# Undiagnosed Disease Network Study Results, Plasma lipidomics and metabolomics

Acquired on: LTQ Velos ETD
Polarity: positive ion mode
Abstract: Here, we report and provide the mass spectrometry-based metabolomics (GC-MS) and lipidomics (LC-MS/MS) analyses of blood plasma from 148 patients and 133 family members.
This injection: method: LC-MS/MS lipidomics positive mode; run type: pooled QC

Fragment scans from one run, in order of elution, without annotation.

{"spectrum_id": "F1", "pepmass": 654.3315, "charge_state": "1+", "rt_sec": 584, "Mz": [99.0263, 139.0191, 283.2608, 295.1923, 321.2103, 329.0978, 330.1004, 373.1898, 374.1892, 393.0901, 409.0631, 410.0680, 485.0958, 541.1583, 542.1609, 597.2169, 598.2239, 637.3064], "int": [2, 2, 3, 3, 2, 10, 6, 3, 4, 3, 9, 8, 3, 15, 49, 13, 100, 42]}

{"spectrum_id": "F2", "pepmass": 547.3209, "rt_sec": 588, "Mz": [389.2814, 417.1519, 431.3463, 433.2896, 447.3342, 459.3575, 473.3550, 485.4503, 487.3224, 488.3701, 489.2483, 501.5153, 503.2612, 511.4228, 512.2944, 528.4755, 529.4108, 530.3182], "int": [6, 23, 6, 6, 7, 15, 5, 7, 32, 8, 17, 6, 8, 14, 12, 25, 100, 43]}

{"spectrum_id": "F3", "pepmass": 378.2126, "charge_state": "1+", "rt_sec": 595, "Mz": [99.0563, 101.1355, 111.0317, 113.1399, 115.0166, 123.0636, 137.1280, 139.0830, 140.9840, 157.0029, 231.1278, 248.0742, 318.1022, 337.2468, 343.1822, 360.2498, 361.2168, 378.2157], "int": [14, 9, 14, 15, 14, 15, 5, 7, 18, 16, 5, 16, 10, 6, 8, 34, 32, 100]}

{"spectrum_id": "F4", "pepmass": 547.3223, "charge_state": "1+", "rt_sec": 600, "Mz": [303.2661, 361.3817, 403.3338, 417.2267, 433.3469, 447.3584, 459.3048, 485.3333, 487.2914, 489.2691, 501.4697, 503.2336, 511.3271, 512.3212, 528.6700, 529.4755, 530.3781, 538.1760], "int": [5, 6, 5, 25, 5, 6, 11, 8, 30, 16, 7, 9, 10, 7, 28, 100, 38, 6]}

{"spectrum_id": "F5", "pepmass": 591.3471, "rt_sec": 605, "Mz": [343.3401, 447.3675, 461.3715, 477.2269, 487.3199, 489.1239, 491.4262, 503.4162, 517.4853, 531.3341, 533.4276, 545.4417, 547.3795, 555.4669, 556.3325, 572.7337, 573.4723, 574.4839], "int": [6, 7, 21, 9, 6, 6, 10, 11, 7, 27, 26, 10, 12, 8, 9, 20, 100, 52]}

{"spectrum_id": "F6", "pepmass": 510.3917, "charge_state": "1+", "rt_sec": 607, "Mz": [104.0993, 157.1449, 184.1320, 240.0714, 295.2122, 308.1645, 379.3044, 380.2592, 396.1260, 433.4764, 450.3257, 451.3130, 452.3077, 464.5484, 474.3206, 492.2997, 493.4810, 510.3982], "int": [14, 1, 4, 1, 1, 1, 2, 1, 2, 2, 3, 3, 1, 1, 1, 13, 29, 100]}

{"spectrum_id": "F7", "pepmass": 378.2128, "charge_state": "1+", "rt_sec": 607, "Mz": [95.1284, 97.0867, 99.0689, 109.1455, 111.0624, 113.0498, 115.1223, 123.0167, 140.9836, 157.0969, 195.1429, 248.1550, 320.2574, 336.2469, 342.3412, 343.2482, 360.2651, 361.2270], "int": [19, 43, 46, 16, 20, 39, 42, 28, 21, 39, 16, 50, 15, 12, 13, 29, 78, 100]}

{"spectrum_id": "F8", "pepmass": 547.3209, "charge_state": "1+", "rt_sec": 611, "Mz": [359.4225, 361.2713, 417.2423, 433.3479, 447.3572, 453.4206, 459.2585, 473.3244, 487.3311, 489.1476, 501.2885, 503.4710, 511.4675, 512.3491, 528.5955, 529.4814, 530.3861, 538.6608], "int": [6, 5, 23, 5, 5, 5, 11, 5, 28, 17, 8, 9, 15, 14, 31, 100, 48, 5]}

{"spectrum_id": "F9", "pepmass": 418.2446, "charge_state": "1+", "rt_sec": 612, "Mz": [95.0854, 109.1017, 113.0604, 115.0620, 123.0806, 123.1164, 149.1325, 302.2445, 335.8300, 359.8215, 360.8392, 383.3292, 401.1861, 401.3397], "int": [3, 2, 2, 1, 3, 3, 2, 2, 3, 2, 100, 2, 2, 2]}

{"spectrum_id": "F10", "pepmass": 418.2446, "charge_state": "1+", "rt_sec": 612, "Mz": [123.1324, 275.1602, 277.2432, 289.1234, 302.2648, 303.3423, 305.2530, 331.2666, 359.2982, 361.2054, 361.9094, 363.2300, 373.3329, 375.1821, 383.2791, 384.2749, 401.3517, 402.2662], "int": [6, 7, 6, 6, 6, 9, 9, 10, 13, 9, 5, 16, 7, 8, 14, 5, 100, 25]}

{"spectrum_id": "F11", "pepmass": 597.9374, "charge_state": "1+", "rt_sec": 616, "Mz": [109.0895, 123.0413, 141.8947, 174.0067, 178.9565, 181.0839, 184.0820, 195.1004, 209.0791, 211.2586, 221.9939, 237.1125, 311.2969, 322.9355, 323.9434, 362.7118, 483.1268, 504.9135], "int": [22, 100, 22, 26, 30, 35, 23, 38, 36, 26, 25, 27, 44, 25, 20, 24, 22, 23]}

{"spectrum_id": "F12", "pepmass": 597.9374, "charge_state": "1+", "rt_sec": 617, "Mz": [281.1438, 311.1006, 353.2244, 365.2979, 409.3362, 421.1787, 425.2786, 467.3601, 468.2339, 497.3416, 509.3438, 537.3625, 538.1854, 539.3414, 563.4573, 579.4609, 580.4247, 581.4547], "int": [7, 13, 12, 9, 8, 8, 8, 17, 9, 9, 14, 24, 21, 13, 10, 37, 34, 100]}

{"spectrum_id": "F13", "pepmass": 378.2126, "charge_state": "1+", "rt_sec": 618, "Mz": [95.1320, 99.1290, 101.1187, 111.0778, 113.1097, 115.1541, 123.1206, 137.1384, 141.1311, 155.1397, 157.0397, 159.1456, 171.1875, 248.2909, 318.2251, 343.1895, 360.1873, 361.2196], "int": [21, 69, 44, 23, 18, 70, 25, 20, 32, 18, 65, 16, 16, 22, 36, 22, 79, 100]}

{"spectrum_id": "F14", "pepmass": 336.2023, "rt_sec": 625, "Mz": [99.0991, 109.0336, 113.1142, 115.0747, 122.9878, 141.1536, 151.1620, 221.0466, 248.2260, 276.0283, 278.2098, 285.2192, 290.1456, 293.2966, 301.3280, 318.2098, 319.2242, 336.2041], "int": [4, 3, 3, 4, 9, 4, 2, 3, 3, 6, 5, 3, 5, 3, 12, 38, 35, 100]}

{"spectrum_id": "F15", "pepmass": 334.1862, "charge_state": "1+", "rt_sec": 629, "Mz": [101.0604, 113.0916, 115.1103, 123.1561, 131.1145, 139.0665, 141.1583, 149.0163, 167.1480, 169.1834, 171.0302, 183.2159, 204.1530, 274.1599, 288.2287, 299.1896, 316.2847, 317.1838], "int": [36, 21, 24, 16, 15, 12, 11, 14, 16, 29, 29, 11, 16, 14, 13, 12, 85, 100]}

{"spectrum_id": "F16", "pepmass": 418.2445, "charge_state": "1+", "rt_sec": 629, "Mz": [95.0854, 99.0441, 109.1019, 114.0437, 123.0803, 145.8326, 232.0599, 263.9002, 265.2511, 331.2812, 335.8358, 359.8319, 360.8393, 363.1585, 401.3383], "int": [2, 2, 2, 1, 3, 1, 1, 2, 1, 1, 2, 3, 100, 1, 3]}

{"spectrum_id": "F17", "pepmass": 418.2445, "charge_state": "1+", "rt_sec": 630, "Mz": [249.2621, 275.1464, 293.2335, 305.2491, 307.2432, 319.3122, 321.2558, 331.3271, 359.1740, 361.1273, 362.0620, 363.2782, 373.4428, 375.2829, 383.3740, 384.1783, 401.2671, 402.2131], "int": [6, 10, 8, 7, 6, 5, 5, 8, 22, 15, 8, 14, 10, 6, 14, 5, 100, 30]}

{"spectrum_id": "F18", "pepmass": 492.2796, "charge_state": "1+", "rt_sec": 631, "Mz": [113.0021, 123.0562, 157.1337, 338.3380, 362.2432, 403.0900, 404.2585, 415.1826, 425.3707, 432.3188, 434.2811, 447.2913, 456.3865, 457.2773, 473.4254, 474.3609, 475.2942, 483.8232], "int": [9, 11, 7, 12, 17, 5, 7, 6, 5, 11, 5, 5, 5, 15, 16, 100, 50, 8]}

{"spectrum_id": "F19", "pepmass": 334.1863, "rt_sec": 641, "Mz": [97.0779, 101.0662, 109.0510, 115.0891, 123.1021, 167.1642, 169.1990, 171.1836, 198.1248, 210.2155, 212.2539, 224.1843, 240.2216, 252.2131, 264.3185, 299.2001, 316.2430, 317.2659], "int": [7, 8, 8, 7, 8, 8, 8, 8, 10, 6, 7, 7, 6, 6, 7, 25, 20, 100]}

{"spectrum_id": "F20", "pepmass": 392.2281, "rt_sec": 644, "Mz": [99.0133, 111.1105, 113.0800, 115.1258, 123.1570, 149.0860, 150.0906, 157.1725, 261.2067, 279.1079, 280.1659, 329.2005, 332.1310, 357.1835, 373.3174, 374.3079, 375.1664, 384.1636], "int": [22, 14, 31, 16, 10, 50, 23, 29, 12, 31, 34, 11, 13, 17, 16, 82, 100, 11]}

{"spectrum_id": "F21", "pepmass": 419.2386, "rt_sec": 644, "Mz": [109.1014, 123.0810, 134.8263, 136.8468, 151.0744, 250.9318, 307.1085, 326.0495, 331.2991, 335.8320, 359.8296, 360.8396, 364.2151, 365.7956, 401.3061], "int": [1, 3, 1, 2, 1, 1, 1, 1, 1, 3, 3, 100, 1, 2, 2]}

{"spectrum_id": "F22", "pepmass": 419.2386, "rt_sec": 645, "Mz": [123.0845, 127.1277, 195.1872, 265.1669, 275.0038, 319.1846, 331.2906, 357.3603, 359.1597, 360.9966, 361.7202, 363.2463, 373.3584, 375.1385, 383.3085, 384.3191, 401.2342, 402.2565], "int": [5, 5, 7, 8, 12, 5, 6, 5, 15, 14, 5, 13, 13, 7, 13, 5, 100, 36]}

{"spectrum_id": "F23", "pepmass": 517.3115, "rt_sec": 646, "Mz": [255.2006, 313.1542, 327.2495, 329.2934, 385.2036, 387.3363, 403.2164, 429.3579, 457.1820, 459.2991, 471.4540, 473.4099, 481.4503, 482.3102, 489.5399, 499.3897, 500.2970, 508.7483], "int": [8, 7, 7, 7, 13, 15, 6, 11, 22, 17, 9, 10, 14, 12, 7, 100, 32, 7]}

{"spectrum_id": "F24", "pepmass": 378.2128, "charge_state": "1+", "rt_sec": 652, "Mz": [97.0920, 99.0561, 101.1316, 111.0624, 113.0762, 114.0985, 115.1330, 123.1122, 141.0876, 142.0376, 157.0794, 159.1044, 248.0240, 318.1655, 342.3185, 343.2294, 360.2195, 361.1004], "int": [42, 88, 27, 36, 37, 19, 40, 31, 22, 15, 64, 15, 34, 34, 17, 37, 89, 100]}

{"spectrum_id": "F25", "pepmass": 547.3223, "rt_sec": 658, "Mz": [377.2187, 417.3302, 426.4155, 428.3737, 447.3339, 459.3537, 470.3199, 473.3134, 487.3693, 489.3776, 501.3909, 503.4293, 511.5510, 512.4603, 528.5937, 529.4785, 530.3563, 538.2040], "int": [4, 22, 4, 4, 4, 6, 4, 4, 27, 10, 5, 7, 12, 7, 28, 100, 41, 5]}

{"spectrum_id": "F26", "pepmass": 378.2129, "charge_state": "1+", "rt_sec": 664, "Mz": [95.1019, 99.1054, 101.1030, 113.1120, 115.1537, 131.1154, 139.1785, 141.1131, 157.1001, 159.1123, 231.0623, 248.1136, 311.2777, 318.3405, 342.2825, 343.2003, 360.2626, 361.2540], "int": [10, 55, 19, 38, 45, 9, 9, 16, 31, 16, 10, 28, 9, 22, 9, 14, 75, 100]}

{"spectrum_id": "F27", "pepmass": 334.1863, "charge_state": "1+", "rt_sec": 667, "Mz": [101.1257, 109.1001, 111.0966, 115.1539, 139.1220, 141.1815, 149.1568, 157.1315, 167.1372, 169.1397, 171.1696, 215.1350, 271.3086, 274.1342, 298.2820, 299.2218, 316.2233, 317.2393], "int": [23, 14, 9, 21, 10, 9, 11, 19, 12, 30, 21, 20, 8, 9, 13, 18, 47, 100]}

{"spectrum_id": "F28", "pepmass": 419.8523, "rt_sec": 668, "Mz": [99.0669, 123.0724, 157.1565, 195.0663, 290.2159, 321.3292, 331.2007, 345.2166, 357.2822, 359.2174, 360.2192, 361.9234, 363.2204, 375.2842, 385.2234, 401.3434, 402.3632, 403.2884], "int": [22, 18, 15, 16, 14, 17, 13, 14, 14, 22, 22, 30, 17, 13, 24, 100, 88, 69]}

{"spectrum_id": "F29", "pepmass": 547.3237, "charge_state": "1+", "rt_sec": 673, "Mz": [415.1621, 417.2107, 427.4568, 433.1766, 459.3349, 473.2987, 485.3199, 487.2856, 489.2816, 501.3755, 503.2779, 511.4210, 512.2811, 528.6063, 529.4189, 530.3101, 538.3774, 547.3220], "int": [4, 12, 4, 5, 9, 5, 7, 14, 8, 4, 6, 6, 5, 23, 64, 27, 4, 100]}

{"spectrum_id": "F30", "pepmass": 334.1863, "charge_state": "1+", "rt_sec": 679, "Mz": [97.0622, 99.1360, 101.1227, 109.0928, 111.1209, 113.0545, 115.1453, 123.1630, 141.1363, 157.1293, 167.1258, 169.1906, 171.1214, 271.1301, 274.3390, 275.1993, 316.1648, 317.2531], "int": [31, 15, 41, 21, 15, 24, 14, 17, 9, 14, 12, 29, 12, 8, 15, 7, 55, 100]}

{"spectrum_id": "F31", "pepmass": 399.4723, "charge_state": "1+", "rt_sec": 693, "Mz": [98.9839, 101.0960, 123.0414, 124.9999, 137.0578, 143.0105, 181.0839, 183.0624, 195.0997, 199.0732, 207.0997, 209.0793, 213.0544, 267.1202, 296.2957, 299.1621, 311.1478, 381.3164], "int": [9, 17, 13, 5, 5, 15, 7, 9, 7, 100, 4, 6, 9, 16, 5, 24, 6, 9]}

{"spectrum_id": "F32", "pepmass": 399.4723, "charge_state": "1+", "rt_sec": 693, "Mz": [123.1527, 193.1792, 195.1252, 199.0280, 225.0498, 255.1629, 267.0790, 269.2021, 296.3099, 299.1324, 311.1973, 325.0595, 339.2515, 353.3243, 358.4365, 376.4270, 381.2701, 382.2663], "int": [1, 2, 2, 15, 2, 3, 3, 2, 1, 100, 7, 1, 4, 3, 13, 2, 13, 2]}

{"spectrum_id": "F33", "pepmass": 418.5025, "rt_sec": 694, "Mz": [97.0118, 99.0378, 123.0790, 157.0990, 313.1621, 341.2000, 355.1528, 357.2101, 358.4271, 359.4172, 360.6725, 373.2467, 376.3994, 382.3519, 383.2506, 401.2312], "int": [1, 2, 1, 1, 1, 2, 1, 2, 100, 18, 3, 1, 8, 1, 4, 17]}

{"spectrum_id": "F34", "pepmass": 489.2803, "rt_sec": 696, "Mz": [97.1136, 109.1006, 123.0423, 123.0575, 141.8871, 204.9808, 213.8940, 222.9928, 255.1187, 291.1273, 317.1062, 328.8513, 335.1166, 365.4474, 410.8874, 426.8236, 446.3094, 464.9171], "int": [6, 9, 9, 6, 6, 27, 6, 17, 7, 11, 100, 7, 97, 7, 6, 6, 7, 6]}

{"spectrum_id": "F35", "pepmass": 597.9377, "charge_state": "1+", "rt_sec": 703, "Mz": [311.2249, 325.2158, 339.2201, 353.1613, 465.3680, 466.4649, 467.3042, 468.3718, 483.3493, 509.3593, 523.2642, 537.8527, 539.3284, 540.3121, 563.4831, 579.5264, 580.6837, 581.4984], "int": [11, 10, 6, 10, 7, 8, 15, 8, 6, 10, 9, 100, 11, 8, 8, 24, 27, 64]}

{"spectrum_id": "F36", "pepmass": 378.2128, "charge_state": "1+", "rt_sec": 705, "Mz": [97.0481, 99.0711, 101.0884, 111.1301, 113.0949, 115.1099, 123.1089, 137.1725, 141.1079, 157.2002, 195.1709, 231.2413, 248.0964, 290.2693, 318.2169, 343.2338, 360.1595, 361.2361], "int": [40, 44, 31, 39, 24, 49, 31, 14, 29, 32, 15, 20, 28, 12, 22, 23, 100, 74]}

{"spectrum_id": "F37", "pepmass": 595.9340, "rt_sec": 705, "Mz": [99.0438, 123.0423, 179.0713, 181.0835, 209.1151, 223.0963, 237.1112, 285.3094, 309.1695, 323.1479, 342.2855, 351.1686, 365.1732, 376.6592, 381.1967, 457.3481, 474.4221, 507.2128], "int": [29, 100, 32, 43, 30, 49, 57, 35, 31, 37, 32, 43, 48, 29, 33, 89, 31, 33]}

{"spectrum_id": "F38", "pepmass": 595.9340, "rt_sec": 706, "Mz": [351.2584, 367.3150, 407.2685, 457.3904, 463.4249, 465.3654, 479.3028, 481.3622, 507.3119, 521.3361, 534.4954, 535.9060, 537.2118, 538.2899, 551.2897, 577.4620, 578.4201, 579.3981], "int": [3, 2, 3, 2, 2, 5, 2, 3, 3, 3, 2, 100, 6, 3, 2, 11, 7, 2]}

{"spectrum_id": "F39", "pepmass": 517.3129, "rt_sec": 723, "Mz": [255.1523, 269.1269, 311.1198, 325.1945, 327.2417, 329.2121, 385.1662, 387.2584, 429.2680, 443.2259, 457.1272, 459.1842, 471.4246, 473.1277, 481.3733, 482.2876, 499.2650, 500.2574], "int": [11, 7, 11, 9, 9, 7, 11, 17, 13, 12, 33, 21, 10, 16, 7, 13, 100, 37]}

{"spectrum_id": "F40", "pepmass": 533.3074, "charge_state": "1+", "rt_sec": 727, "Mz": [123.1038, 343.2271, 401.1926, 403.2206, 415.7005, 433.3256, 445.3951, 473.2410, 473.9084, 475.0402, 487.3778, 497.4466, 498.2017, 514.5889, 515.3915, 516.3121, 524.7748, 525.5002], "int": [6, 7, 6, 19, 11, 6, 12, 24, 8, 20, 6, 23, 10, 12, 100, 27, 47, 6]}

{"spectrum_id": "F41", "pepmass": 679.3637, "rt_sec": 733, "Mz": [285.2436, 403.1845, 415.1959, 421.3994, 465.3253, 493.3235, 505.2819, 549.3931, 565.3952, 581.3660, 585.6165, 591.4393, 619.3576, 621.1003, 623.5284, 648.8872, 661.4131, 662.4975], "int": [20, 16, 16, 21, 16, 12, 27, 16, 14, 14, 16, 21, 34, 22, 19, 16, 100, 72]}

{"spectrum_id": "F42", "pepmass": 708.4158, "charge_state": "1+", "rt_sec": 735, "Mz": [253.1617, 274.2693, 322.9985, 361.1407, 397.1019, 421.2794, 436.3320, 534.2787, 608.4242, 614.6272, 621.2804, 622.3869, 637.3415, 644.9384, 648.5500, 673.4175, 690.4637, 691.5411], "int": [8, 6, 8, 6, 7, 7, 7, 7, 9, 10, 100, 7, 7, 8, 9, 12, 52, 26]}

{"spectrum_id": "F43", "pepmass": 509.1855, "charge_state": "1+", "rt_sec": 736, "Mz": [223.1017, 241.1082, 279.1174, 297.1329, 397.1074, 453.1665, 453.7755], "int": [12, 1, 8, 2, 4, 100, 3]}

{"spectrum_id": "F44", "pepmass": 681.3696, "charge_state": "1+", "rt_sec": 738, "Mz": [262.2414, 305.2051, 309.2518, 325.2015, 423.3345, 495.4035, 500.5082, 501.5708, 510.9980, 518.4264, 551.3871, 565.4378, 621.4026, 622.4037, 639.3379, 662.3192, 663.4543, 673.1313], "int": [5, 4, 4, 4, 3, 4, 12, 5, 4, 5, 12, 4, 34, 100, 12, 4, 12, 5]}

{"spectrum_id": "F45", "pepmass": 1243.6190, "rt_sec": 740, "Mz": [453.4929, 509.2020, 510.2347, 566.3934, 567.4985, 621.3270, 622.3499, 623.3143, 624.4251, 1085.2351, 1193.5515], "int": [1, 2, 2, 1, 1, 58, 100, 53, 1, 1, 1]}

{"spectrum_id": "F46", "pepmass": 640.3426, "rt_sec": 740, "Mz": [306.7271, 309.3134, 331.2097, 341.4088, 387.3523, 388.3752, 407.3365, 420.3328, 433.2256, 434.2454, 510.3485, 580.0618, 581.1691, 583.5729, 584.3065, 605.5748, 623.4615, 624.4175], "int": [2, 4, 2, 2, 2, 3, 2, 2, 12, 9, 2, 2, 2, 5, 19, 2, 100, 2]}

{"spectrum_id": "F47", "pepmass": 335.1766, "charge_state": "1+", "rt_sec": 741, "Mz": [193.1602, 197.1116, 205.0852, 213.1711, 215.1811, 223.1333, 243.1789, 249.2279, 253.2240, 269.2664, 271.1858, 275.1292, 277.1552, 279.1256, 281.1671, 283.1421, 295.1974, 317.2011], "int": [3, 2, 5, 6, 4, 17, 44, 2, 3, 2, 26, 2, 13, 100, 6, 2, 2, 11]}

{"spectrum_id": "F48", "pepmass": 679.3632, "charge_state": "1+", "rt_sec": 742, "Mz": [155.0948, 232.2651, 347.3949, 359.2992, 415.2977, 425.3816, 459.4161, 480.2432, 493.2975, 495.2738, 535.2162, 545.4990, 549.2495, 591.3260, 605.9219, 611.1408, 620.5756, 661.3472], "int": [26, 35, 42, 34, 26, 41, 34, 26, 22, 55, 25, 38, 44, 33, 23, 48, 33, 100]}

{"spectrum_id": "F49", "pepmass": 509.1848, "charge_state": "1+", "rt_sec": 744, "Mz": [223.0302, 241.0260, 279.0923, 297.0923, 397.0380, 453.1093, 453.9575], "int": [12, 1, 8, 1, 4, 100, 3]}

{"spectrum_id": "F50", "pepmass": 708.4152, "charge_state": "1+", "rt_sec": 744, "Mz": [198.1269, 277.2896, 348.2651, 425.1877, 520.4387, 578.4891, 579.7170, 621.4031, 623.3195, 624.0751, 648.4798, 662.7393, 664.1766, 673.4150, 684.3581, 690.4468, 691.5165, 706.4225], "int": [24, 24, 41, 28, 41, 23, 37, 99, 33, 34, 29, 37, 56, 50, 31, 84, 100, 27]}

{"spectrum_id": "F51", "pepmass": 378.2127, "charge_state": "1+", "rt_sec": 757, "Mz": [97.1294, 101.0794, 111.0830, 113.1150, 115.0446, 123.1571, 131.1539, 141.0903, 142.0822, 157.0517, 248.1331, 318.3230, 332.2163, 342.3308, 359.2437, 360.2669, 361.2685, 378.2170], "int": [29, 7, 12, 18, 19, 13, 6, 14, 5, 16, 11, 8, 5, 7, 6, 47, 28, 100]}

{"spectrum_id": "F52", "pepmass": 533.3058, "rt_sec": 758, "Mz": [327.2765, 343.2060, 377.3272, 403.3307, 419.3112, 435.4971, 445.3903, 471.5091, 473.3072, 474.0771, 475.2073, 497.5787, 498.3302, 514.5111, 515.4502, 516.3688, 522.0469, 524.9551], "int": [6, 7, 5, 22, 8, 6, 9, 8, 33, 16, 23, 22, 13, 10, 100, 25, 7, 50]}

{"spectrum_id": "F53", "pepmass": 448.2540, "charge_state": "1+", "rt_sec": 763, "Mz": [97.0520, 99.1362, 109.0782, 110.9951, 113.0105, 114.9808, 123.1375, 141.1638, 157.1251, 169.1501, 290.2005, 318.1848, 371.3072, 381.3016, 413.1860, 429.3644, 430.3115, 431.1716], "int": [12, 19, 9, 10, 15, 11, 13, 18, 12, 21, 22, 33, 10, 9, 25, 10, 42, 100]}

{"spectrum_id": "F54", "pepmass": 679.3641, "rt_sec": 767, "Mz": [379.2030, 405.2939, 419.1650, 421.3661, 435.2539, 491.3881, 493.3713, 505.4226, 549.2902, 565.3801, 591.2418, 619.2485, 620.2946, 621.2824, 635.3917, 649.5547, 661.3500, 662.4548], "int": [12, 10, 9, 12, 15, 11, 10, 12, 40, 10, 11, 39, 9, 18, 12, 9, 100, 79]}

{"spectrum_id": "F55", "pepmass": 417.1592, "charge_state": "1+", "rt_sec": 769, "Mz": [146.9999, 159.1100, 165.0234, 210.9734, 215.1738, 223.0528, 228.9911, 271.2165, 279.0757, 305.0074, 329.0785, 335.1844, 361.0804, 361.7467, 387.1419, 399.3141, 400.1521, 417.1628], "int": [3, 1, 1, 1, 3, 3, 3, 2, 12, 7, 1, 18, 40, 2, 1, 3, 2, 100]}

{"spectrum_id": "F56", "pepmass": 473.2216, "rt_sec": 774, "Mz": [123.0626, 255.0885, 267.1350, 269.1720, 283.0826, 341.1802, 343.2461, 361.1917, 385.1437, 413.2534, 415.3961, 417.1814, 427.1688, 429.3335, 437.2422, 438.2796, 455.2315, 456.1977], "int": [1, 2, 1, 2, 1, 1, 2, 2, 2, 3, 2, 100, 1, 1, 2, 2, 16, 8]}

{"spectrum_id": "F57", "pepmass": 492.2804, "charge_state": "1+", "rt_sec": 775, "Mz": [111.0721, 113.0904, 123.1305, 156.9937, 248.1991, 362.2340, 417.3123, 425.1943, 432.2180, 439.2661, 446.6560, 448.3789, 456.2961, 457.2336, 473.5288, 474.4062, 475.2380, 483.7542], "int": [8, 12, 20, 17, 9, 38, 7, 8, 31, 7, 9, 7, 13, 17, 33, 100, 67, 28]}

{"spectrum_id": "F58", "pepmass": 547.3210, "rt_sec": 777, "Mz": [281.2747, 401.3104, 415.2688, 417.2501, 459.3358, 471.4254, 473.2960, 487.2261, 489.4034, 501.4619, 503.2539, 511.4101, 512.2590, 515.4122, 528.4947, 529.4648, 530.3889, 538.3495], "int": [4, 4, 5, 23, 13, 5, 5, 21, 17, 5, 16, 10, 11, 4, 29, 100, 50, 4]}

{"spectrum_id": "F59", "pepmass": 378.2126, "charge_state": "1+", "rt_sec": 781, "Mz": [83.0368, 97.0614, 99.0719, 101.1192, 111.0749, 113.0887, 115.0259, 123.1356, 125.1556, 141.1739, 142.1448, 157.1165, 248.0948, 318.1606, 343.2658, 360.2340, 361.1953, 369.4253], "int": [11, 36, 47, 18, 45, 37, 49, 20, 15, 13, 14, 59, 45, 22, 15, 100, 90, 14]}

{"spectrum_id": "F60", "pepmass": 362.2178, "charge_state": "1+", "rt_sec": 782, "Mz": [95.1158, 99.0440, 111.1059, 113.1220, 115.0528, 123.0738, 141.1212, 152.0521, 153.1687, 157.1038, 171.2232, 260.2127, 285.2155, 295.1956, 327.2223, 343.0013, 344.3882, 345.2227], "int": [8, 24, 9, 19, 12, 10, 6, 5, 5, 11, 6, 5, 5, 6, 10, 5, 40, 100]}

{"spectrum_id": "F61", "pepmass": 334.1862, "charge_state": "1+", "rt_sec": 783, "Mz": [101.0893, 109.1246, 111.0972, 113.0420, 115.0489, 123.1639, 139.1842, 141.1270, 149.1220, 157.1534, 167.0720, 169.1584, 171.1172, 215.0763, 243.2091, 299.2463, 316.1972, 317.1805], "int": [31, 13, 12, 25, 17, 15, 10, 11, 22, 21, 25, 22, 29, 11, 9, 20, 77, 100]}

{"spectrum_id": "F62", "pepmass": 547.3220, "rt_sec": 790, "Mz": [357.0490, 375.1677, 417.2632, 447.3737, 459.2923, 471.2456, 473.2721, 487.1686, 489.2571, 501.4460, 503.3775, 511.2439, 512.3539, 515.3156, 528.5994, 529.4426, 530.3495, 538.7189], "int": [7, 6, 28, 6, 14, 9, 7, 22, 18, 11, 12, 8, 14, 7, 21, 100, 58, 6]}

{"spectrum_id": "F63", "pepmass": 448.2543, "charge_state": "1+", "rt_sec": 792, "Mz": [99.0721, 111.0576, 113.1541, 115.1420, 123.1456, 141.1157, 157.1818, 169.0886, 204.1616, 289.2341, 290.1877, 318.2040, 388.2952, 397.1946, 413.3032, 429.4212, 430.3363, 431.2430], "int": [15, 14, 15, 18, 14, 26, 11, 26, 10, 16, 16, 32, 10, 11, 26, 13, 56, 100]}

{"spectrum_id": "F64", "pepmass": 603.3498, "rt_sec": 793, "Mz": [287.1733, 321.2616, 325.2109, 401.2492, 415.2600, 471.3118, 473.2965, 515.1419, 527.4084, 529.3598, 543.2207, 545.2670, 559.5089, 567.5371, 568.4535, 584.6915, 585.4638, 586.4393], "int": [11, 20, 18, 14, 19, 13, 36, 34, 15, 13, 67, 46, 12, 20, 21, 33, 100, 57]}

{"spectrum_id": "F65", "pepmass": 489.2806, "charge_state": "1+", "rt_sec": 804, "Mz": [283.0007, 317.2420, 329.0218, 359.1685, 377.1162, 401.2285, 415.1702, 429.2169, 431.2464, 433.2553, 443.4135, 444.8604, 453.1612, 454.2230, 470.3999, 471.3853, 472.3798, 480.7944], "int": [7, 17, 7, 11, 20, 9, 6, 15, 15, 12, 5, 6, 10, 10, 12, 100, 45, 52]}

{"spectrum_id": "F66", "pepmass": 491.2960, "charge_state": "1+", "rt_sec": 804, "Mz": [113.0677, 123.1197, 157.0833, 171.0601, 248.3069, 362.2807, 392.7276, 431.3520, 432.3486, 433.1811, 434.4488, 447.5466, 448.3819, 457.2953, 473.4102, 474.3968, 475.2932, 483.6755], "int": [9, 13, 19, 7, 8, 33, 12, 7, 28, 7, 10, 11, 9, 27, 28, 100, 69, 25]}

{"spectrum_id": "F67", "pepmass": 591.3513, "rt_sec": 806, "Mz": [401.4664, 403.3248, 461.2922, 477.4307, 491.3521, 503.3524, 515.3921, 517.2746, 529.4826, 531.1911, 533.3255, 545.4765, 547.3975, 555.6504, 556.5020, 572.6375, 573.4957, 574.4144], "int": [9, 7, 37, 7, 10, 19, 9, 8, 9, 32, 28, 7, 11, 13, 7, 16, 100, 48]}

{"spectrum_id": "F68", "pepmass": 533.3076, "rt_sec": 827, "Mz": [343.2054, 361.2771, 403.3100, 419.3336, 445.3649, 457.3020, 473.3516, 475.2008, 487.4285, 489.2530, 491.5139, 497.3789, 498.4433, 514.5808, 515.4325, 516.4219, 524.8223, 527.3582], "int": [7, 8, 29, 10, 16, 8, 35, 26, 9, 12, 8, 22, 9, 19, 100, 39, 68, 7]}

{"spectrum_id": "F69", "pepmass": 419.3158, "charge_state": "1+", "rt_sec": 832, "Mz": [85.0936, 127.1274, 141.1804, 149.1061, 261.2308, 275.0880, 279.1508, 289.2517, 293.2356, 359.2675, 361.1443, 363.2490, 373.2701, 383.2933, 384.2429, 400.3326, 401.3164, 402.1907], "int": [18, 61, 6, 11, 13, 100, 4, 8, 25, 8, 7, 9, 4, 7, 4, 3, 52, 20]}

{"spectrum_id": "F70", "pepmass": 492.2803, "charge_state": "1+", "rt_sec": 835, "Mz": [113.0881, 123.0761, 157.0671, 248.2351, 270.1976, 362.3140, 392.3924, 404.3631, 432.3581, 433.3268, 434.1658, 447.3811, 456.0701, 457.3146, 473.5699, 474.4453, 475.2923, 483.7779], "int": [10, 12, 15, 7, 27, 27, 9, 8, 23, 8, 11, 10, 10, 22, 22, 100, 57, 22]}

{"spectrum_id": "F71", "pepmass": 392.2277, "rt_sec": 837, "Mz": [99.0439, 124.9902, 149.0235, 150.0271, 167.0334, 168.0381, 184.0696, 265.1805, 384.0398], "int": [8, 6, 100, 48, 9, 8, 7, 6, 7]}

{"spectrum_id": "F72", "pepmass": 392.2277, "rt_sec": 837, "Mz": [99.0687, 111.1310, 113.1319, 114.0849, 149.0493, 150.0633, 157.1488, 167.2013, 168.1278, 261.2289, 262.1737, 279.1722, 280.1824, 332.3255, 333.3388, 357.2976, 374.2481, 375.1801], "int": [20, 17, 47, 14, 98, 61, 12, 26, 14, 10, 25, 42, 100, 13, 13, 33, 60, 87]}

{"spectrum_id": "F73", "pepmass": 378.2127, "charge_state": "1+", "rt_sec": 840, "Mz": [99.0236, 101.1280, 111.0956, 113.0467, 115.1259, 123.0378, 137.0932, 139.0943, 141.1229, 155.1501, 157.0796, 231.1884, 248.2325, 318.2960, 332.2413, 343.1674, 360.2992, 361.2615], "int": [97, 20, 32, 32, 58, 19, 17, 17, 33, 16, 62, 20, 38, 17, 16, 30, 81, 100]}

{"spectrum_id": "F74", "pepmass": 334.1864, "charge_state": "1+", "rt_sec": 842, "Mz": [99.0644, 101.1246, 109.0736, 112.9821, 115.1455, 123.1300, 141.1749, 149.1623, 157.0570, 167.0542, 169.0885, 171.2159, 215.1698, 246.1882, 274.1578, 299.2375, 316.2315, 317.1912], "int": [39, 29, 13, 27, 36, 15, 12, 17, 25, 18, 26, 22, 19, 11, 17, 20, 84, 100]}
